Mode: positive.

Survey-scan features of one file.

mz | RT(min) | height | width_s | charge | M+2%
112.527 | 11.48 | 1.4e1 | 2 | - | -
183.075 | 11.49 | 3.0e0 | 4 | - | -
184.991 | 11.52 | 8.5e1 | 8 | - | -
119.055 | 11.52 | 8.0e0 | 4 | - | -
112.104 | 11.52 | 5.1e0 | 4 | - | -
478.297 | 11.53 | 3.4e1 | 4 | - | -
100.508 | 11.54 | 4.8e1 | 6 | - | -
145.965 | 11.54 | 1.4e1 | 5 | - | -
259.939 | 11.54 | 3.7e0 | 5 | - | -
126.992 | 11.55 | 5.3e0 | 4 | - | -
130.963 | 11.58 | 3.1e1 | 3 | - | -
153.979 | 11.58 | 1.6e1 | 5 | - | -
303.878 | 11.59 | 8.1e0 | 4 | - | -
113.016 | 11.61 | 2.8e1 | 9 | - | -
101.070 | 11.61 | 2.4e1 | 6 | - | -
113.965 | 11.62 | 3.5e1 | 12 | - | -
144.993 | 11.62 | 1.0e1 | 4 | - | -
157.032 | 11.62 | 8.7e0 | 4 | - | -
100.511 | 11.63 | 4.4e1 | 4 | - | -
128.956 | 11.63 | 2.9e1 | 8 | - | -
149.973 | 11.63 | 1.5e1 | 4 | - | -
141.961 | 11.64 | 7.5e1 | 5 | - | -
108.958 | 11.65 | 5.1e0 | 5 | - | -
389.787 | 11.66 | 3.0e0 | 6 | - | -
130.970 | 11.67 | 4.6e1 | 4 | - | -
110.966 | 11.68 | 4.1e0 | 6 | - | -
130.018 | 11.69 | 1.1e1 | 3 | - | -
141.006 | 11.71 | 2.7e1 | 4 | - | -
125.968 | 11.71 | 1.0e1 | 5 | - | -
186.963 | 11.72 | 7.8e1 | 4 | - | -
112.517 | 11.73 | 3.0e1 | 13 | - | -
159.968 | 11.73 | 1.2e1 | 5 | - | -
190.990 | 11.74 | 5.9e0 | 5 | - | -
223.988 | 11.75 | 4.5e1 | 7 | - | -
258.921 | 11.75 | 7.1e0 | 5 | - | -
285.944 | 11.75 | 4.1e0 | 4 | - | -
100.508 | 11.77 | 4.3e1 | 7 | - | -
130.966 | 11.77 | 3.6e1 | 9 | - | -
145.962 | 11.78 | 1.8e1 | 5 | - | -
102.027 | 11.78 | 1.4e1 | 6 | - | -
